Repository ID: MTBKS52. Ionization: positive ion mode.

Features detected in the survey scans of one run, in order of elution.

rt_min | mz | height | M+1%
7.95 | 102.011 | 1.1e1 | -
7.96 | 112.519 | 1.0e1 | -
7.96 | 138.984 | 8.1e0 | -
7.96 | 110.523 | 6.1e0 | -
7.97 | 257.225 | 9.1e0 | -
7.97 | 127.967 | 7.1e0 | -
7.97 | 680.265 | 6.1e0 | -
7.97 | 158.005 | 3.1e1 | -
7.98 | 169.977 | 2.5e1 | -
7.98 | 304.894 | 5.1e0 | -
7.99 | 117.941 | 9.0e0 | -
7.99 | 144.977 | 7.1e0 | -
8.00 | 485.273 | 6.1e0 | -
8.01 | 147.967 | 6.8e0 | -
8.02 | 111.984 | 3.3e1 | -
8.02 | 171.997 | 2.1e1 | -
8.03 | 550.301 | 1.4e1 | -
8.03 | 549.309 | 4.6e1 | -
8.04 | 101.503 | 8.1e0 | -
8.04 | 142.991 | 7.1e0 | -
8.05 | 638.232 | 1.7e1 | -
8.07 | 113.017 | 1.0e1 | -
8.08 | 139.992 | 2.3e1 | -
8.08 | 127.965 | 9.1e0 | -
8.08 | 100.009 | 8.1e0 | -
8.09 | 149.957 | 1.1e1 | -
8.09 | 111.516 | 9.1e0 | -
8.10 | 169.978 | 2.0e1 | -
8.10 | 111.521 | 2.0e1 | -
8.11 | 156.968 | 1.4e1 | -
8.12 | 171.998 | 2.1e1 | -
8.12 | 126.965 | 6.2e0 | -
8.13 | 130.011 | 1.4e1 | -
8.14 | 130.007 | 1.6e1 | -
8.14 | 241.891 | 1.4e1 | -
8.15 | 116.980 | 5.7e0 | -
8.17 | 143.956 | 1.1e1 | -
8.17 | 208.945 | 5.8e0 | -
8.18 | 115.965 | 2.3e1 | -
8.19 | 100.508 | 2.0e1 | 15
8.21 | 154.992 | 2.4e1 | -
8.21 | 147.970 | 9.1e0 | -
8.22 | 169.978 | 2.4e1 | -
8.22 | 153.988 | 7.1e0 | -
8.23 | 258.889 | 1.1e1 | -
8.23 | 165.983 | 1.1e1 | -
8.25 | 158.005 | 3.2e1 | -
8.25 | 111.983 | 2.5e1 | -
8.25 | 100.511 | 2.0e1 | -
8.25 | 143.966 | 1.4e1 | -
8.26 | 126.955 | 6.1e0 | -
8.28 | 158.002 | 3.6e1 | -
8.28 | 175.147 | 8.1e0 | -
8.28 | 116.974 | 5.1e0 | -
8.29 | 228.193 | 3.0e1 | -
8.29 | 112.957 | 1.2e1 | -
8.29 | 146.972 | 5.1e0 | -
8.30 | 102.018 | 1.1e1 | -
8.31 | 228.199 | 3.9e1 | -
8.31 | 139.990 | 2.5e1 | -
8.31 | 159.970 | 1.8e1 | -
8.31 | 193.162 | 8.5e0 | -
8.33 | 130.009 | 1.4e1 | -
8.35 | 182.980 | 1.8e1 | -
8.35 | 112.524 | 5.5e0 | -
8.36 | 153.989 | 6.1e0 | -
8.37 | 258.889 | 1.9e1 | -
8.37 | 111.521 | 1.5e1 | -
8.37 | 143.039 | 1.2e1 | -
8.38 | 228.197 | 3.1e1 | -
8.39 | 184.988 | 1.6e1 | -
8.39 | 149.012 | 6.1e0 | -
8.39 | 126.953 | 6.1e0 | -
8.40 | 117.934 | 6.1e0 | -
8.41 | 112.519 | 1.2e1 | -
8.41 | 303.883 | 9.1e0 | -
8.42 | 184.985 | 1.3e1 | -
8.43 | 102.032 | 7.4e0 | -
8.44 | 114.971 | 1.3e1 | -
8.46 | 116.980 | 6.1e0 | -
8.47 | 169.978 | 1.9e1 | -
8.47 | 241.891 | 1.9e1 | -
8.47 | 100.013 | 7.1e0 | -
8.50 | 100.509 | 2.1e1 | -
8.52 | 241.885 | 1.8e1 | -
8.52 | 182.987 | 1.3e1 | -
8.53 | 159.972 | 1.7e1 | -
8.53 | 137.963 | 5.1e0 | -
8.53 | 139.031 | 5.1e0 | -
8.54 | 130.008 | 1.8e1 | -
8.54 | 163.998 | 6.1e0 | -
8.56 | 102.013 | 1.5e1 | -
8.56 | 140.958 | 7.6e0 | -
8.56 | 139.023 | 6.1e0 | -
8.57 | 154.995 | 1.6e1 | -
8.57 | 149.958 | 7.1e0 | -
8.57 | 111.986 | 2.0e1 | -
8.57 | 131.969 | 7.1e0 | -
8.58 | 145.936 | 1.8e1 | -
8.60 | 143.038 | 1.2e1 | -
8.60 | 117.966 | 7.1e0 | -
8.63 | 241.890 | 1.7e1 | -
8.64 | 141.966 | 4.2e1 | -
8.64 | 113.016 | 1.2e1 | -
8.65 | 117.938 | 7.9e0 | -
8.66 | 131.973 | 6.1e0 | -
8.67 | 139.984 | 2.6e1 | -
8.68 | 171.996 | 1.9e1 | -
8.69 | 111.983 | 2.7e1 | -
8.69 | 115.967 | 2.3e1 | -
8.71 | 169.981 | 2.6e1 | -
8.71 | 143.042 | 6.2e0 | -
8.72 | 100.011 | 7.8e0 | -
8.74 | 112.516 | 9.1e0 | -
8.74 | 158.003 | 2.9e1 | -
8.75 | 145.928 | 1.2e1 | -
8.76 | 139.989 | 2.0e1 | -
8.77 | 117.934 | 7.2e0 | -
8.78 | 140.995 | 1.2e1 | -
8.79 | 124.955 | 6.6e0 | -
8.81 | 100.508 | 1.7e1 | -
8.82 | 102.016 | 1.3e1 | -
8.82 | 113.018 | 1.1e1 | -
8.82 | 187.960 | 6.1e0 | -
8.85 | 169.984 | 2.4e1 | -
8.85 | 139.991 | 2.1e1 | -
8.85 | 111.518 | 1.5e1 | -
8.85 | 145.927 | 1.2e1 | -
8.85 | 114.982 | 5.1e0 | -
8.87 | 143.963 | 2.2e1 | -
8.87 | 116.979 | 5.1e0 | -
8.88 | 258.889 | 1.3e1 | -
8.89 | 100.508 | 2.0e1 | -
8.89 | 143.039 | 7.1e0 | -
8.90 | 112.519 | 1.0e1 | -
8.90 | 130.007 | 1.8e1 | -
8.90 | 126.960 | 7.1e0 | -
8.91 | 147.966 | 7.1e0 | -
8.92 | 111.521 | 1.7e1 | -
8.92 | 199.989 | 8.1e0 | -
8.93 | 149.957 | 7.1e0 | -
8.94 | 102.012 | 1.7e1 | -
8.95 | 113.016 | 1.0e1 | -
8.95 | 101.011 | 6.1e0 | -
8.96 | 279.235 | 9.3e0 | -
8.97 | 154.990 | 2.3e1 | -
8.97 | 241.882 | 1.9e1 | 26
8.97 | 102.018 | 1.1e1 | -
8.97 | 138.974 | 5.1e0 | -
8.98 | 169.978 | 2.2e1 | -
8.98 | 100.012 | 8.7e0 | -
9.00 | 102.092 | 6.1e0 | -
9.01 | 121.066 | 2.3e1 | -
9.01 | 369.171 | 1.4e1 | -
9.01 | 106.078 | 6.8e0 | -
9.01 | 130.014 | 1.6e1 | -
9.01 | 144.981 | 1.0e1 | -
9.01 | 119.058 | 5.1e0 | -
9.02 | 105.070 | 3.4e1 | -
9.02 | 369.176 | 1.1e1 | -
9.02 | 112.958 | 1.1e1 | -
9.02 | 113.014 | 1.0e1 | -
9.03 | 169.975 | 2.3e1 | -
9.03 | 267.124 | 2.1e1 | -
9.03 | 143.958 | 1.6e1 | -
9.03 | 117.939 | 7.1e0 | -
9.03 | 101.505 | 6.1e0 | -
9.05 | 409.157 | 2.9e1 | -
9.05 | 236.954 | 8.9e0 | -
9.06 | 488.274 | 7.1e0 | -
9.07 | 159.966 | 2.1e1 | -
9.08 | 466.223 | 9.3e0 | -
9.09 | 433.251 | 2.5e1 | -
9.09 | 137.998 | 5.1e0 | -
9.10 | 113.018 | 8.1e0 | -
9.11 | 474.243 | 2.8e1 | -
9.11 | 140.959 | 1.2e1 | -
9.12 | 139.990 | 2.3e1 | -
9.13 | 102.088 | 7.1e0 | -
9.14 | 113.014 | 1.1e1 | -
9.14 | 167.990 | 6.1e0 | -
9.15 | 111.984 | 2.7e1 | -
9.15 | 100.509 | 2.4e1 | -
9.15 | 156.967 | 1.4e1 | -
9.16 | 115.965 | 2.5e1 | -
9.17 | 112.961 | 2.4e1 | -
9.17 | 169.979 | 1.8e1 | -
9.17 | 145.928 | 1.3e1 | -
9.17 | 400.200 | 6.1e0 | -
9.17 | 313.897 | 5.1e0 | -
9.18 | 114.971 | 1.5e1 | -
9.18 | 488.267 | 7.1e0 | -
9.18 | 129.955 | 5.1e0 | -
9.18 | 143.961 | 2.0e1 | -
9.18 | 139.045 | 5.1e0 | -
9.19 | 128.955 | 4.8e1 | -
9.19 | 131.968 | 8.1e0 | -
9.19 | 137.996 | 6.1e0 | -
9.20 | 111.519 | 1.5e1 | -
9.20 | 404.205 | 1.5e1 | -
